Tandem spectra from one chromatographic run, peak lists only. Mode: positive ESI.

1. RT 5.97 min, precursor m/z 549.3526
300.1873:100 299.1797:58 549.3538:30 301.1912:21 425.2730:18 424.2656:13 426.2766:8 180.1048:4 302.1939:3

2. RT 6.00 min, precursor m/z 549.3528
300.1872:100 299.1801:56 549.3536:30 301.1908:23 425.2722:21 424.2657:13 426.2769:8 302.1945:3

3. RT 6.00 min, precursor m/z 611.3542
180.1045:100 181.1073:13 303.1750:12 305.1883:5 304.1781:3

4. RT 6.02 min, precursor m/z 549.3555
300.1899:100 299.1812:76 549.3546:34 301.1913:29 425.2739:28 424.2660:16 426.2769:8 302.1944:3

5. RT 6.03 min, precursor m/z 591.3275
466.2391:100 299.1428:52 468.2549:48 467.2413:38 591.3265:32 344.1786:31 470.2715:29 301.1590:21 345.1827:20 343.1693:13 448.2290:12 329.1539:12 180.1043:12 469.2566:10 464.2275:10 465.2322:10 300.1443:10 299.1774:9 126.0909:8 300.1842:8 168.1025:7 297.1230:6 303.1682:5 181.1051:5 407.2293:5 330.1015:4 421.2452:4 406.2145:4

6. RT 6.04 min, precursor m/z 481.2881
382.3529:100 383.3541:48 180.1044:13 130.0665:11 184.0762:10 144.0828:9 137.0614:8 181.1030:8 172.0748:7 192.1028:7 463.2755:7 403.2531:7 121.1042:7 409.2719:7 168.1068:7 359.1683:6 427.2790:6 175.0735:6 121.0648:6 225.1281:6 367.1928:6 215.1142:6 108.0848:6 213.1313:6 126.0922:6 205.1277:6 215.1450:6 185.0835:6

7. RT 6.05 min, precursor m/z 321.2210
196.1357:100 136.1136:92 261.1990:18 178.1243:12 197.1376:11 137.1168:9 150.1292:6 108.0830:5 262.2028:5 126.0933:5 122.0980:4 119.0872:4 121.0886:4 150.0928:3 133.1028:3 123.1045:3

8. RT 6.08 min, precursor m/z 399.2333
168.1042:100 107.0509:27 150.0930:20 108.0826:19 274.1467:16 275.1783:11 293.1893:10 169.1069:10 233.1667:4 166.0874:4 126.0923:3 214.1246:3

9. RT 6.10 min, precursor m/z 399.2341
168.1043:100 107.0509:27 108.0826:22 150.0932:18 274.1469:13 169.1067:9 293.1894:8 275.1777:8 233.1671:4 166.0879:4 126.0922:4

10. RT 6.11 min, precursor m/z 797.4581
293.1894:100 399.2325:70 168.1035:43 274.1465:24 294.1914:19 400.2359:18 275.1775:15 107.0510:7 180.1036:4 150.0912:3 169.1074:3 276.1803:3

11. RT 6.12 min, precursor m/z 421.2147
421.2152:100 295.1473:32 148.0758:18 168.1026:13 180.1023:13 126.0912:11 194.1205:10 316.1222:10 163.1175:9 144.0768:9 302.1576:9 361.1898:9 157.1004:9 305.0808:9 195.1411:9 107.0524:9 166.0896:8 182.1145:8 233.1610:8 260.1317:8 296.1277:8 169.1019:8 146.0616:8 300.1926:8 119.0839:8 386.2172:8 150.0929:7 185.1375:7

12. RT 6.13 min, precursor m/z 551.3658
426.2805:100 301.1946:60 551.3666:59 300.1861:28 427.2836:25 302.1971:11 299.1782:11 549.3483:5 425.2698:4 428.2853:4

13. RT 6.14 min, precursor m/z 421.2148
421.2142:100 295.1440:99 180.1035:61 160.0772:29 159.1196:27 244.1339:24 195.1189:24 197.1275:24 167.0981:23 345.1186:23 120.0805:22 255.1645:22 164.1513:22 325.1680:21 341.1292:21 144.0880:21 137.0661:20 370.1584:20 235.1328:19 181.1114:19 245.1131:19 322.1805:19 159.0963:19 191.1024:19 303.1688:19 263.0926:19 185.1022:18 300.1737:18

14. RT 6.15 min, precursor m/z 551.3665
426.2806:100 301.1949:60 551.3664:50 427.2831:23 300.1854:17 302.1973:13 299.1785:7 428.2854:5 549.3473:3 166.0878:3

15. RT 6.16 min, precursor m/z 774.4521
774.4520:100 357.1847:89 649.3663:76 650.3705:28 482.2718:23 180.1020:17 358.1856:16 345.1826:10 470.2679:10 483.2708:7 651.3760:5 484.2816:4 168.1017:3 155.0697:3 293.1842:3 471.2842:3 346.1919:3 126.0904:3 305.1862:3

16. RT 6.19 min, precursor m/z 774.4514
774.4489:100 649.3656:70 357.1809:65 180.1025:34 168.1008:30 468.1656:25 482.2733:24 650.3632:24 358.1864:17 155.0732:14 293.1893:14 651.3683:13 469.1756:13 481.2360:12 138.0916:11 772.3840:11 305.1915:10 365.1741:10 99.0480:10 166.0855:10 156.0735:10 466.2218:10 181.1037:9 296.1271:9 470.2664:9 126.0942:9 399.1857:9 133.0625:9

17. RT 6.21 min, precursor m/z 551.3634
300.1848:100 426.2790:69 301.1918:61 299.1768:57 551.3636:37 549.3492:27 427.2813:21 425.2705:19 302.1946:15 424.2617:11 126.0913:4 428.2870:4 227.1562:4 180.1005:3

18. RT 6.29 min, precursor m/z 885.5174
885.5174:100 343.1653:57 883.5046:56 468.2519:42 760.4358:41 593.3331:36 591.3224:29 469.2557:22 466.2348:20 761.4355:20 180.1037:18 594.3391:17 344.1708:15 592.3235:11 758.4148:9 305.1911:8 456.2524:8 633.3323:8 759.4260:8 467.2418:7 882.4871:7 590.3172:7 301.1626:7 293.1914:7 155.0703:6 635.3480:6 762.4457:6 595.3488:6

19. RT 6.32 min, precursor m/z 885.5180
885.5166:100 468.2517:43 343.1664:40 760.4323:31 593.3389:23 761.4401:22 883.4979:22 180.1020:15 591.3141:14 469.2535:14 466.2364:13 344.1738:11 594.3414:11 635.3508:11 759.4188:8 155.0707:8 758.4219:8 168.1028:6 633.3392:6 467.2354:6 456.2491:6 470.2584:5 305.1896:5 762.4374:5 882.4983:5 634.3354:4 592.3264:4 595.3401:4

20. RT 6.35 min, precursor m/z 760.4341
343.1682:100 468.2528:39 344.1711:29 760.4312:26 469.2589:11 180.1013:9 456.2515:5 470.2387:5 345.1802:5 472.2483:4 155.0726:3

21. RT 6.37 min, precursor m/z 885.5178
885.5192:100 468.2538:55 593.3378:49 343.1669:38 760.4326:34 180.1023:20 469.2572:19 761.4382:16 594.3398:16 344.1696:11 883.4991:9 456.2541:8 581.3404:8 595.3464:7 466.2376:7 470.2615:6 591.3203:6 762.4350:6 155.0718:6 582.3362:5 305.1877:4 758.4136:4 181.1080:4 635.3379:3 592.3235:3 293.1841:3 457.2472:3 634.3229:3

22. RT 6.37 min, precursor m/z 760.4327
343.1662:100 760.4338:33 468.2523:32 344.1695:22 469.2555:12 180.1037:12 155.0728:8 456.2473:6 345.1740:5 472.2560:5 470.2440:4 470.2318:4 168.1015:3 293.1915:3

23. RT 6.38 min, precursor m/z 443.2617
343.1678:100 180.1033:52 344.1703:48 168.1017:39 152.0697:27 150.0936:26 126.0896:25 301.1590:21 164.0757:18 318.1720:16 317.1498:15 184.0754:14 293.1900:14 144.0841:13 185.1339:13 121.0985:12 163.1083:12 110.0706:12 167.0772:11 331.1633:11 109.1061:11 178.0914:11 202.1157:11 145.1024:11 441.2838:11 173.0985:10 211.1306:10 161.0997:10

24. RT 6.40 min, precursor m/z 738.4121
180.1031:100 434.2326:19 181.1057:18 305.1884:13 435.2353:7 293.1882:6 309.1433:4 120.0790:4 306.1911:4 168.1007:3 126.0915:3 416.2145:3

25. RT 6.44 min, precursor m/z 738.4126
180.1028:100 434.2324:15 305.1866:15 181.1065:13 303.1758:11 293.1882:10 309.1448:7 168.1022:7 705.3585:7 449.1748:7 435.2444:7 325.1157:7 271.0997:6 367.1454:5 464.2269:5 333.1830:5 326.1330:5 347.1786:5 182.1125:5 126.0941:5 362.2133:5 436.1787:5 720.4085:5 738.4048:5 436.2426:5 282.1138:5 210.1109:5 121.0912:4

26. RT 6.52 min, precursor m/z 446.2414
446.2376:100 180.1010:63 327.2664:49 343.1719:43 428.2288:42 429.2261:38 161.1313:37 169.0988:37 151.0743:36 301.1573:36 168.1020:35 345.1763:32 159.1138:32 252.1097:30 152.0543:29 131.0871:29 147.1220:28 213.1614:28 207.1153:28 145.1017:27 149.1340:27 427.2122:26 165.0935:26 341.1998:25 223.1518:25 107.0890:25 204.1186:25 251.1739:25

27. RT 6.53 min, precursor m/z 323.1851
323.1854:100 105.0729:11 110.0622:10 198.0925:9 221.1293:8 147.1169:8 122.0972:8 180.1413:7 187.1490:7 197.0966:7 136.1150:7 187.0703:7 237.1324:7 160.1280:7 189.0548:6 217.1481:6 117.0525:6 178.1478:6 121.0938:6 135.0808:6 145.0993:6 149.0212:6 213.1585:6 241.1672:6 265.0721:6 157.0765:6 185.1273:6 192.1366:6

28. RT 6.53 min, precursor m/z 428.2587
136.1130:100 259.1804:34 303.1725:26 137.1152:15 124.0762:8 150.0533:7 273.2222:5 304.1745:5 260.1844:4 149.0955:3 140.1086:3 187.1138:3 302.1399:3 223.1463:3 273.1694:3 286.1599:3 135.1045:3 131.0880:3 285.1646:3

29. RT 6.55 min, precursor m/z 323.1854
323.1859:100 180.1029:21 259.1025:11 110.0715:11 235.1425:11 107.0885:10 233.1017:10 134.0650:9 121.0845:8 153.1280:8 175.1140:8 152.0206:7 229.2092:7 181.1170:7 252.1364:7 218.9237:7 207.1142:6 165.1751:6 228.1481:6 266.1603:6 279.0974:6 248.1156:6 267.2073:6 195.0737:6 211.1414:6 244.1445:6 171.1135:6 193.0744:6

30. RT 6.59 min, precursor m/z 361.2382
361.2336:100 252.1277:70 222.1117:51 110.0725:39 231.1230:33 314.1828:29 156.0772:28 107.0478:26 345.1855:26 234.1103:24 223.1220:23 242.1257:23 243.1229:23 282.1292:23 183.1094:22 211.1499:22 248.1561:22 164.0732:21 279.1337:21 229.1226:20 238.1174:19 209.1041:18 296.0917:18 214.0685:18 249.2125:18 129.1024:18 344.2527:18 206.0883:17

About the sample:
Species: Homo sapiens
MS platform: maXis
Study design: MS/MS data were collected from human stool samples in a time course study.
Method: maXis instrument, MS/MS
Material: stool
Title: Human Stool Study from Human Stool
